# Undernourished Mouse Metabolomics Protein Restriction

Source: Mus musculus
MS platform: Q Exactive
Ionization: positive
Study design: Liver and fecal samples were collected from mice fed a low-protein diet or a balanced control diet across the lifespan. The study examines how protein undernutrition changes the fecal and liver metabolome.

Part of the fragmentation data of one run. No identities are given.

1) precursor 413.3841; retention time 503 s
strong (>30%): 149.0984 189.1302
medium (5-30%): 121.1031 174.1064 175.1141 203.1463 413.3849
weak (<5%): 69.0710 81.0710 93.0713 105.0715 151.0775 159.0830

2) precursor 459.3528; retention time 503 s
strong (>30%): 165.0934
medium (5-30%): 55.0553 57.0709 69.0710 81.0711 83.0867 93.0714 95.0870 97.1026 104.0543 107.0869 109.1029 118.1244 121.1032 137.0981 149.0983 163.1140 177.0936 191.1093 203.1102 205.1254 413.3474 441.3438 459.3549
weak (<5%): 56.0505 67.0553 119.0875 423.3310

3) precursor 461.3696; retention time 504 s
strong (>30%): 165.0935
medium (5-30%): 55.0553 57.0710 67.0554 69.0710 81.0711 83.0867 95.0870 97.1026 107.0871 109.1029 119.0874 123.1187 137.0984 139.0776 149.0984 163.1142 177.0936 191.1094 203.1098 205.1256 387.2952 425.3482 443.3576
weak (<5%): 93.0714 121.1032 166.0971 179.0728

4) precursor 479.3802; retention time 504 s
strong (>30%): 165.0935
medium (5-30%): 55.0554 57.0710 67.0553 69.0710 81.0711 95.0870 109.1030 123.1188 137.0987 149.0985 163.1145 177.0937 179.0730 191.1093 205.1252 387.2942 425.3463 443.3579
weak (<5%): 83.0867 93.0712 97.1025 107.0870 121.1032 135.0829 164.0863 166.0967 461.3665

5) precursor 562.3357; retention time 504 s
strong (>30%): 104.1085 503.2609 562.3353
medium (5-30%): 86.0976 162.9579
weak (<5%): 60.0819 71.0740

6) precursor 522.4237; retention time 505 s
strong (>30%): 165.0933 184.0759 441.3460 459.3518
medium (5-30%): 55.0553 67.0556 69.0709 86.0976 90.9855 95.0871 97.1030 104.1084 115.0161 123.1194 125.0016 135.1191 177.0936 205.1257 350.7185

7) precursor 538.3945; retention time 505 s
strong (>30%): 86.0977 104.1086 184.0762 538.3942
medium (5-30%): 60.0818 125.0019
weak (<5%): 57.0710 59.0616 71.0742 71.0866 95.0871 98.9858 384.0677 418.8191 469.5087 520.3814

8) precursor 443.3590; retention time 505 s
strong (>30%): 55.0553 57.0710 69.0710 81.0711 83.0867 95.0870 109.1028 139.0775 165.0935
medium (5-30%): 67.0553 71.0866 79.0555 93.0713 97.1027 104.0545 105.0717 107.0869 111.1185 119.0871 121.1031 123.0823 123.1187 135.1188 137.1349 149.0981 151.0775 193.0889 443.3565

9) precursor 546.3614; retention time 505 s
strong (>30%): 86.0977 104.1086 487.2872 546.3608
medium (5-30%): 57.0710 71.0741 71.0864 81.0709 146.9839 341.3109
weak (<5%): 55.0554 60.0819 67.0552 69.0708 85.1023 95.0868 97.1028 109.1028 302.3090 395.2975 505.1091

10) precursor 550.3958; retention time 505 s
strong (>30%): 86.0977 104.1086 125.0018 184.0762 550.3946
medium (5-30%): 60.0819 71.0741 165.0934 532.3804
weak (<5%): 67.0554 69.0712 75.0276 81.0712 83.0869 95.0866 98.9857 119.0872 137.8760 365.1564 386.3140

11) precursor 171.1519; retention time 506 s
strong (>30%): 72.0455 89.0723 171.1518
medium (5-30%): 55.0553 83.0867 100.1134
weak (<5%): 74.9872 83.0823

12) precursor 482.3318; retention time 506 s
strong (>30%): 57.0711 341.3100
medium (5-30%): 57.0348 62.0612 69.0711 71.0866 81.0711 83.0867 85.1024 89.0610 95.0869 98.9856 104.1087 113.0009 133.0878 283.1793 310.3136 359.1663
weak (<5%): 67.0551 97.1031 109.1032 167.8987 194.8784 198.0542 208.8984 219.9993 383.2720 398.0782

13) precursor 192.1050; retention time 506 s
strong (>30%): 146.0987
medium (5-30%): 91.0555 103.0559 105.0715 118.0668 120.0826 129.0716 192.1047
weak (<5%): 79.0555 107.0506 117.0591 119.0873 131.0510 131.0748 144.0830

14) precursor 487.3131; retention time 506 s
strong (>30%): 197.0838
medium (5-30%): 55.0553 67.0555 69.0708 81.0711 91.9394 93.0712 95.0870 105.0710 107.0873 109.1028 121.1029 123.1186 143.8836 151.0776 154.0647 169.0881 181.0884 182.0598 189.0949 231.1056 237.1149 291.2355 469.2951 487.3139
weak (<5%): 58.9600 78.0097 79.9153

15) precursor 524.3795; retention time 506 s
strong (>30%): 86.0977 104.1085 184.0761 524.3789
medium (5-30%): 60.0819 71.0740 125.0017 506.3672
weak (<5%): 57.0710 98.9856

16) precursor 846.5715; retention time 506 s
strong (>30%): 69.0710 175.0528 193.0636
medium (5-30%): 55.0553 83.0867 106.0667 121.0777 147.0573 149.0732 167.0840 211.0746 291.2102 317.1904 335.2006 353.2119 477.3392 643.4132
weak (<5%): 57.0710 123.0933 124.0776 125.1343 132.0466 160.0529 229.0862 483.2659 495.3482 669.3913 811.5315

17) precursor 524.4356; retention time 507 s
strong (>30%): 86.0977 104.1085 184.0761
medium (5-30%): 60.0819 71.0740 125.0017 506.3679
weak (<5%): 57.0710 98.9855

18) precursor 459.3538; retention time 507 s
strong (>30%): 165.0936
medium (5-30%): 55.0553 57.0710 67.0554 69.0710 81.0711 83.0868 95.0870 97.1028 107.0873 109.1029 121.1033 137.0983 149.0985 163.1141 177.0938 191.1095 203.1098 205.1256 413.3517 441.3428 459.3542
weak (<5%): 93.0714 118.1245 119.0872 123.1189 175.1145 199.1148

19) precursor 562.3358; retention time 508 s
strong (>30%): 104.1086
medium (5-30%): 86.0977 503.2605 562.3347
weak (<5%): 60.0818 71.0740 162.9588

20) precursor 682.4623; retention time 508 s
strong (>30%): 165.0935
medium (5-30%): 85.0295 113.0247 137.0981 159.0311 219.0531 429.3787
weak (<5%): 70.0661 131.0361 141.0202 201.0419 273.1582 637.3156

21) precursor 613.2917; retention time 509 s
strong (>30%): 126.0238 209.1359 337.2573 462.2728 480.2852 498.2968
medium (5-30%): 70.0662 81.0710 95.0872 107.0872 109.1027 115.0339 119.0873 135.0970 135.9362 143.0881 145.1029 159.1186 183.1207 185.1348 199.1506 208.0668 213.1667 227.1471 285.8720 319.2465 371.8675 516.3053

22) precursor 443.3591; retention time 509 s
strong (>30%): 55.0553 69.0709 81.0711 83.0868 95.0870 109.1029 139.0776 165.0935
medium (5-30%): 57.0710 67.0553 71.0866 79.0554 91.0555 93.0714 97.1027 104.0545 107.0872 109.0663 111.1188 119.0873 121.1030 123.1186 135.1188 137.0619 137.1344 161.1348 425.3459 443.3578

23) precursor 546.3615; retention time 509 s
strong (>30%): 104.1086 487.2871 546.3618
medium (5-30%): 86.0978 146.9843 341.3099
weak (<5%): 57.0710 60.0818 71.0741 71.0868 85.1023 95.0870 413.3112

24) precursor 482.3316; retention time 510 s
strong (>30%): 57.0710 165.0934 166.0970 341.3098
medium (5-30%): 57.0346 62.0611 67.0552 69.0709 71.0866 81.0711 85.1024 89.0609 95.0869 104.1087 109.1029 167.0994 283.1801 310.3156 421.2777
weak (<5%): 83.0866 97.1025 98.9858 137.0983 155.0131 216.0660 398.9869 423.3971 465.3805

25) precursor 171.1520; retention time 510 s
strong (>30%): 72.0455 89.0723 171.1517
medium (5-30%): 55.0552 83.0866
weak (<5%): 68.0082 100.1134 142.1671

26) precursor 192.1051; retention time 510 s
strong (>30%): 120.0826 146.0986
medium (5-30%): 91.0556 103.0559 105.0714 118.0671 129.0720 192.1045
weak (<5%): 79.0555 107.0509 117.0593 119.0506 119.0877 131.0512 131.0747 144.0830

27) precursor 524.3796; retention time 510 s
strong (>30%): 86.0976 104.1085 184.0760 524.3785
medium (5-30%): 60.0818 125.0017 506.3679
weak (<5%): 57.0710 71.0739 98.9856

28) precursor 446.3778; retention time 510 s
strong (>30%): 165.0935 166.0969
medium (5-30%): 109.1029 137.0981
weak (<5%): 67.0553 69.0709 81.0712 95.0868 428.3714

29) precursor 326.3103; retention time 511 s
strong (>30%): 62.0611
medium (5-30%): 55.0553 67.0552 69.0709 81.0711 83.0866 95.0869 309.2827 326.3098
weak (<5%): 53.9990 57.0709 79.9688 107.0870 143.8836 253.2958 283.0970 308.2968

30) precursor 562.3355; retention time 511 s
strong (>30%): 104.1086
medium (5-30%): 86.0977 503.2603 562.3356
weak (<5%): 60.0819 71.0741

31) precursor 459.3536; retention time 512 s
strong (>30%): 165.0935
medium (5-30%): 55.0554 67.0553 69.0709 81.0711 83.0867 93.0713 95.0870 97.1027 107.0869 109.1029 118.1243 121.1030 137.0982 149.0983 163.1142 177.0937 191.1096 203.1099 205.1255 413.3496 441.3427 459.3534
weak (<5%): 57.0709 104.0543 119.0873 123.1187 175.1145

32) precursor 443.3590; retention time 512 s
strong (>30%): 55.0553 57.0709 69.0709 81.0711 83.0867 95.0869 109.1029 139.0777 165.0935 188.0735
medium (5-30%): 67.0553 71.0867 93.0713 97.1027 107.0870 109.0664 111.1185 119.0874 121.1034 123.1187 137.0618 137.0983 137.1338 146.0622 149.0984 159.0938 205.1002 443.3565

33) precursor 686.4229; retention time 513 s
strong (>30%): 69.0710 83.0867 149.0733 175.0530 193.0639 317.1902 669.3984
medium (5-30%): 55.0554 88.9031 106.0666 121.0780 125.1345 147.0572 167.0840 211.0744 273.2004 291.2104 309.2225 335.2011 457.2865 477.3384 483.2657 558.3306 625.4039
weak (<5%): 188.1242 257.9551 337.3475

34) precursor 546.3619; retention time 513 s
strong (>30%): 104.1085 487.2863 546.3607
medium (5-30%): 57.0709 86.0977 146.9838 341.3102
weak (<5%): 60.0819 71.0740 71.0865

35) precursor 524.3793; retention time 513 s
strong (>30%): 86.0977 104.1086 184.0761 524.3787
medium (5-30%): 60.0819 125.0018 506.3675
weak (<5%): 57.0711 71.0740 98.9856

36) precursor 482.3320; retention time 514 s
strong (>30%): 165.0935 166.0970 341.3100
medium (5-30%): 55.0554 57.0710 62.0611 67.0554 69.0710 71.0866 81.0710 83.0865 85.1023 89.0610 95.0869 98.9858 104.1088 133.0877 138.1010 155.0117 167.0993 310.3146
weak (<5%): 163.8610 331.2725 380.9674

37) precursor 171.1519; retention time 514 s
strong (>30%): 72.0455 89.0723 171.1517
medium (5-30%): 55.0553 83.0867
weak (<5%): 100.1134

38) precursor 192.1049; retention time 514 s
strong (>30%): 120.0826 146.0986
medium (5-30%): 91.0556 103.0560 105.0715 118.0669 129.0717 192.1047
weak (<5%): 79.0553 107.0510 117.0590 128.0640 131.0513 131.0746 144.0828 164.1099

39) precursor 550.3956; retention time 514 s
strong (>30%): 86.0977 104.1085 184.0761 550.3961
medium (5-30%): 60.0819 71.0740 98.9854 125.0018 532.3826
weak (<5%): 67.0555 69.0709 70.0662 81.0710 83.0864 95.0871 116.0719 141.1333 165.0938 258.1144 297.8380

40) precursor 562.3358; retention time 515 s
strong (>30%): 104.1086
medium (5-30%): 86.0978 503.2626 562.3364
weak (<5%): 71.0741 225.2824 290.7049 369.2982 522.1868

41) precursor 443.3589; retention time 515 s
strong (>30%): 55.0553 57.0710 67.0553 69.0710 81.0711 83.0868 93.0713 95.0870 97.1026 107.0871 109.1028 121.1030 135.1189 139.0776 165.0935 188.0733
medium (5-30%): 71.0867 79.0554 105.0716 111.1185 119.0874 123.1187 133.1033 146.0623 147.1189 149.1347 205.1001 425.3889

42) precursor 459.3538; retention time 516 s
strong (>30%): 165.0935
medium (5-30%): 55.0553 56.0505 57.0709 67.0553 69.0710 81.0711 83.0866 93.0712 95.0870 97.1026 104.0543 107.0872 109.1029 118.1244 119.0873 137.0984 149.0984 163.1143 177.0935 191.1103 203.1096 205.1247 441.3439 459.3535
weak (<5%): 121.1029 123.1186 413.3470

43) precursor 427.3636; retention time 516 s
strong (>30%): 69.0710 165.0934
medium (5-30%): 55.0553 57.0710 81.0711 83.0867 95.0869 97.1026 109.1029 137.0982 149.0984 163.1142 177.0936 191.1096 203.1095 205.1253 427.3627
weak (<5%): 67.0553 71.0866 107.0871 111.1183 119.0876 121.1029 135.0824 175.1143 189.0942 219.1411 345.2836

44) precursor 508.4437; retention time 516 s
strong (>30%): 165.0935 427.3631
medium (5-30%): 69.0710 81.0709 83.0866 149.0981 205.1259 389.3111
weak (<5%): 55.0553 57.0710 71.0866 95.0870 97.1026 109.1029 111.1184 137.0981 163.1136 175.1145 177.0936 191.1096 345.2836 371.2998

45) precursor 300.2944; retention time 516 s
strong (>30%): 62.0611
medium (5-30%): 57.0709 71.0867 283.2666 300.2940
weak (<5%): 67.0553 81.0710 83.0867 85.1024 95.0870 282.2833

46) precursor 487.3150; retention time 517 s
strong (>30%): 197.0836
medium (5-30%): 55.0552 67.0554 81.0710 93.0712 95.0870 105.0716 107.0872 109.1031 121.1027 123.1186 131.0873 133.1030 151.0777 154.0644 165.0934 169.0881 205.0888 237.1154 291.2349
weak (<5%): 69.0709 79.0556 91.0554 135.1186 151.1136 182.0604 219.1051 231.1056

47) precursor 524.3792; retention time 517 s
strong (>30%): 86.0977 104.1086 184.0761 524.3788
medium (5-30%): 60.0819 71.0741 125.0018 506.3683
weak (<5%): 57.0710 71.0867 98.9857 165.0930

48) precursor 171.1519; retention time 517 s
strong (>30%): 72.0455 89.0723 171.1518
medium (5-30%): 55.0553 83.0868
weak (<5%): 81.0605 100.1133

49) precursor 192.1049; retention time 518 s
strong (>30%): 120.0826 146.0986
medium (5-30%): 91.0557 103.0557 105.0716 107.0506 118.0667 129.0719 192.1045
weak (<5%): 79.0554 117.0590 128.0636 131.0509 131.0751 144.0828

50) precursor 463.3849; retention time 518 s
strong (>30%): 165.0935 427.3627
medium (5-30%): 55.0553 57.0709 69.0710 81.0710 83.0868 95.0870 97.1027 109.1029 137.0984 149.0985 163.1142 177.0937 191.1093 203.1102 205.1253 445.3687
weak (<5%): 67.0552 71.0865 107.0869 111.1182 119.0872 164.0856 166.0968 219.1412 345.2830 444.3640

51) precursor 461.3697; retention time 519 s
strong (>30%): 81.0711 165.0935
medium (5-30%): 55.0553 57.0710 67.0554 69.0710 83.0866 93.0713 95.0870 97.1026 105.0714 107.0872 109.1029 119.0877 121.1029 123.1189 137.0983 139.0779 149.0984 163.1142 177.0935 179.0730 205.1251 425.3459 443.3577
weak (<5%): 79.0554 151.0776 191.1091
